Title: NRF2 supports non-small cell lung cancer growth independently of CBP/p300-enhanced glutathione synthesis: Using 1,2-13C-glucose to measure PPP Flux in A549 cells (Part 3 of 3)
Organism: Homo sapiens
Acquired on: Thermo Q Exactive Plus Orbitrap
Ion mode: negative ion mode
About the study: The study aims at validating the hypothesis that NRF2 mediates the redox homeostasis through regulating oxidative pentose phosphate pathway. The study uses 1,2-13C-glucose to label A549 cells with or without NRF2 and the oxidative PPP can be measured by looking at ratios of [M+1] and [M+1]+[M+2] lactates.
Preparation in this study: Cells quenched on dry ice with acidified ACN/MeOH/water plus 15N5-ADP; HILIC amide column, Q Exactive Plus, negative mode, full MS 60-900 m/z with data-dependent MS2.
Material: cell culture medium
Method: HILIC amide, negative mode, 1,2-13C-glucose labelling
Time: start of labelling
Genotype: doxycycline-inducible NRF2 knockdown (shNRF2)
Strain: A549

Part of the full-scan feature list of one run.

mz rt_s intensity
85.028 9 1.6e5
192.883 9 1.5e5
180.839 9 1.4e5
71.013 9 1.3e5
89.023 9 1.3e5
66.009 9 1.3e5
126.055 9 1.2e5
138.019 9 1.1e5
194.905 9 1.6e6
160.911 9 1.4e6
381.882 9 5.8e5
383.881 9 5.1e5
236.953 9 3.9e5
339.904 9 3.4e5
202.987 9 3.2e5
249.098 9 2.9e5
195.905 9 2.7e5
232.975 9 2.6e5
392.847 9 2.5e5
390.847 9 2.4e5
272.883 9 1.8e5
471.943 9 1.7e5
149.994 9 1.4e5
139.998 9 1.2e5
269.248 9 1.2e5
348.870 9 1.1e5
562.874 9 1.1e5
112.014 9 1.1e5
135.970 9 5.3e5
223.019 9 1.4e5
278.000 9 1.1e5
188.971 10 1.1e5
560.876 10 1.8e5
73.028 10 6.5e5
69.008 10 9.1e5
248.846 10 3.0e5
346.872 10 1.6e5
370.916 10 1.4e5
107.035 11 3.5e5
132.056 11 3.1e5
145.051 11 2.9e5
120.056 11 2.6e5
130.040 11 1.8e5
133.051 11 1.4e5
186.078 11 1.4e5
148.051 11 1.3e5
163.062 11 1.3e5
118.040 11 1.2e5
147.067 11 1.2e5
146.071 11 1.1e5
134.894 12 4.0e5
101.060 12 6.3e5
69.008 12 1.3e6
330.032 12 2.2e5
72.008 12 2.0e5
127.000 13 6.5e5
87.044 13 5.6e5
129.091 13 4.4e5
249.100 13 2.7e5
150.066 13 1.8e5
104.024 13 1.4e5
87.044 14 5.4e5
120.056 14 3.7e5
130.040 14 3.4e5
157.051 14 2.4e5
186.078 14 2.2e5
147.067 14 2.1e5
131.035 14 2.0e5
86.023 14 1.8e5
134.071 14 1.3e5
96.055 14 1.2e5
198.078 14 1.2e5
85.003 14 2.9e5
115.075 15 5.4e5
91.029 15 1.1e6
120.056 15 6.9e5
106.074 15 1.2e5
83.024 15 1.2e6
123.055 15 3.7e5
134.046 15 1.3e5
69.008 16 1.2e6
91.029 16 1.2e6
248.846 17 2.6e5
157.051 18 1.0e6
171.067 18 1.0e6
120.056 18 9.8e5
105.045 18 8.6e5
148.051 18 6.8e5
144.056 18 5.3e5
173.082 18 4.6e5
198.078 18 4.6e5
172.062 18 4.4e5
104.024 18 3.9e5
225.089 18 3.1e5
200.094 18 2.9e5
212.094 18 2.3e5
121.040 18 2.2e5
178.061 18 2.2e5
160.051 18 1.8e5
237.089 18 1.8e5
202.073 18 1.6e5
80.024 18 1.5e5
188.093 18 1.4e5
239.105 18 1.3e5
162.078 18 1.2e5
191.093 18 1.2e5
118.040 18 1.2e6
159.067 18 9.6e5
186.078 18 8.4e5
147.067 18 7.9e5
150.066 18 5.5e5
95.024 18 4.7e5
161.082 18 4.0e5
146.071 18 3.8e5
213.089 18 3.6e5
184.062 18 3.1e5
189.077 18 3.0e5
107.037 18 2.3e5
190.073 18 1.7e5
174.078 18 1.7e5
158.071 18 1.5e5
119.060 18 1.3e5
115.029 18 1.2e5
224.094 18 1.2e5
204.089 18 1.4e5
180.077 18 1.1e5
135.970 19 5.7e5
124.050 19 1.7e6
120.056 19 1.4e6
133.051 19 1.2e6
97.039 19 7.7e5
68.013 19 6.6e5
116.024 19 6.0e5
110.035 19 6.0e5
138.066 19 5.5e5
134.071 19 5.2e5
96.055 19 5.0e5
82.040 19 4.2e5
177.077 19 4.1e5
175.062 19 3.7e5
162.066 19 3.3e5
185.083 19 3.1e5
106.075 19 2.7e5
205.072 19 2.3e5
155.035 19 2.0e5
187.062 19 2.0e5
216.089 19 1.9e5
165.077 19 1.9e5
161.046 19 1.8e5
173.046 19 1.6e5
192.077 19 1.6e5
131.043 19 1.4e5
201.078 19 1.4e5
146.035 19 1.4e5
164.046 19 1.3e5
251.105 19 1.3e5
199.073 19 1.3e5
252.100 19 1.2e5
249.100 19 3.2e5
135.055 19 1.4e5
227.105 19 1.1e5
83.024 20 1.4e6
131.035 21 9.5e5
183.067 21 2.3e5
210.078 21 2.1e5
160.062 21 2.0e5
135.067 21 1.9e5
196.062 21 1.7e5
106.036 21 1.6e5
211.073 21 1.2e5
92.024 21 1.2e6
130.040 21 1.2e6
123.055 21 6.8e5
136.051 21 6.7e5
122.035 21 5.7e5
134.035 21 4.4e5
116.024 21 4.2e5
134.071 21 3.5e5
107.024 21 3.0e5
149.046 21 3.0e5
66.008 21 2.8e5
117.020 21 1.9e5
158.046 21 1.6e5
156.056 21 1.6e5
108.019 21 1.5e5
133.059 21 1.4e5
81.045 21 1.4e5
143.035 21 1.3e5
223.073 21 1.1e5
169.051 21 1.1e5
93.008 21 1.1e5
127.000 21 5.7e5
90.008 21 3.1e5
67.029 21 1.4e5
94.040 21 1.2e5
89.013 22 1.5e5
248.846 22 3.0e5
129.091 23 4.1e5
118.040 25 8.3e5
122.035 25 3.7e5
249.100 25 2.8e5
120.056 26 1.6e6
124.050 26 1.5e6
186.078 26 1.0e6
177.077 26 4.2e5
243.100 26 1.2e5
122.035 26 5.2e5
205.072 26 2.4e5
211.073 26 1.8e5
133.059 26 1.6e5
201.077 26 1.5e5
174.066 26 1.4e5
222.078 26 1.2e5
92.024 27 1.2e6
122.035 27 3.5e5
120.056 27 1.6e6
252.100 27 1.6e5
266.116 27 1.4e5
230.105 27 1.2e5
248.847 28 2.7e5
134.071 29 5.7e5
158.071 29 2.8e5
190.073 29 2.5e5
239.105 29 2.3e5
214.073 29 1.8e5
180.077 29 1.3e5
93.008 29 3.2e5
158.046 29 2.7e5
108.019 29 2.1e5
119.024 29 1.9e5
134.046 29 1.5e5
66.008 29 1.1e6
68.013 29 9.3e5
90.009 29 9.0e5
104.024 29 5.8e5
117.020 29 5.6e5
82.029 29 5.0e5
107.024 29 4.3e5
67.029 29 3.5e5
65.997 29 3.2e5
94.003 29 2.8e5
178.061 29 2.5e5
93.019 29 2.4e5
80.024 29 2.4e5
161.046 29 2.0e5
135.030 29 1.4e5
79.029 29 1.1e5
157.051 30 1.8e6
124.050 30 1.8e6
171.067 30 1.7e6
118.040 30 1.7e6
159.067 30 1.5e6
186.078 30 1.3e6
105.045 30 1.3e6
133.051 30 1.3e6
116.024 30 1.1e6
148.051 30 1.1e6
147.067 30 9.8e5
144.056 30 8.8e5
150.066 30 8.2e5
198.078 30 7.4e5
173.082 30 7.2e5
172.062 30 7.1e5
96.055 30 6.9e5
122.035 30 6.4e5
161.082 30 6.0e5
146.071 30 6.0e5
225.089 30 5.7e5
210.078 30 5.5e5
155.035 30 5.1e5
200.094 30 5.0e5
184.062 30 4.9e5
213.089 30 4.8e5
162.066 30 4.8e5
108.055 30 4.8e5
183.067 30 4.8e5
185.083 30 4.7e5
156.056 30 4.4e5
89.013 30 4.1e5
142.040 30 4.0e5
189.077 30 4.0e5
135.066 30 3.9e5
212.094 30 3.7e5
169.051 30 3.5e5
115.029 30 3.3e5
143.035 30 3.2e5
160.051 30 3.0e5
196.062 30 3.0e5
237.089 30 2.9e5
174.078 30 2.9e5
188.093 30 2.7e5
182.046 30 2.6e5
227.105 30 2.5e5
135.055 30 2.3e5
211.073 30 2.2e5
201.078 30 2.2e5
223.073 30 2.1e5
119.060 30 2.1e5
173.046 30 2.1e5
146.035 30 2.0e5
191.093 30 1.9e5
228.089 30 1.9e5
197.083 30 1.9e5
170.046 30 1.9e5
251.105 30 1.8e5
224.094 30 1.8e5
117.045 30 1.7e5
181.051 30 1.6e5
203.093 30 1.6e5
188.057 30 1.5e5
278.116 30 1.5e5
214.109 30 1.5e5
170.072 30 1.4e5
93.045 30 1.4e5
175.098 30 1.3e5
176.082 30 1.3e5
200.057 30 1.1e5
264.100 30 1.1e5
215.104 30 1.1e5
238.085 30 1.1e5
151.050 30 1.1e5
110.071 30 1.0e5
249.100 30 3.7e5
248.842 30 1.5e5
60.019 31 1.2e5
232.925 32 1.7e5
127.000 32 5.7e5
79.029 33 2.1e5
92.024 34 1.6e6
171.067 34 1.1e6
116.024 34 1.0e6
66.008 34 8.0e5
156.056 34 3.3e5
183.067 34 3.0e5
89.013 34 2.6e5
169.051 34 2.5e5
93.019 34 2.5e5
119.024 34 2.1e5
120.019 34 2.1e5
173.046 34 2.0e5
94.003 34 1.8e5
134.046 34 1.6e5
188.057 34 1.4e5
94.029 34 1.2e5
93.045 34 1.2e5
148.062 34 1.1e5
131.035 35 1.5e6
120.056 35 1.4e6
90.009 35 1.3e6
157.051 35 1.2e6
118.040 35 1.1e6
133.051 35 1.1e6
159.067 35 1.0e6
105.045 35 8.4e5
121.051 35 7.9e5
123.055 35 7.3e5
148.051 35 7.3e5
117.020 35 7.3e5
144.056 35 6.5e5
134.035 35 5.5e5
172.062 35 5.1e5
95.024 35 4.8e5
96.055 35 4.7e5
108.055 35 4.2e5
107.024 35 4.1e5
161.082 35 4.1e5
93.008 35 3.7e5
184.062 35 3.6e5
158.046 35 3.6e5
149.046 35 3.1e5
162.066 35 2.9e5
142.040 35 2.9e5
143.035 35 2.8e5
67.029 35 2.7e5
135.066 35 2.7e5
121.040 35 2.6e5
160.062 35 2.4e5
108.019 35 2.3e5
174.078 35 2.3e5
161.046 35 2.2e5
158.071 35 2.2e5
160.051 35 2.2e5
170.046 35 2.0e5
115.029 35 2.0e5
94.040 35 1.8e5
211.073 35 1.8e5
227.105 35 1.7e5
182.046 35 1.7e5
146.035 35 1.7e5
141.019 35 1.6e5
118.015 35 1.5e5
164.082 35 1.5e5
164.046 35 1.4e5
252.100 35 1.3e5
135.030 35 1.3e5
137.035 35 1.2e5
146.046 35 1.2e5
187.073 35 1.2e5
181.051 35 1.1e5
144.030 35 1.1e5
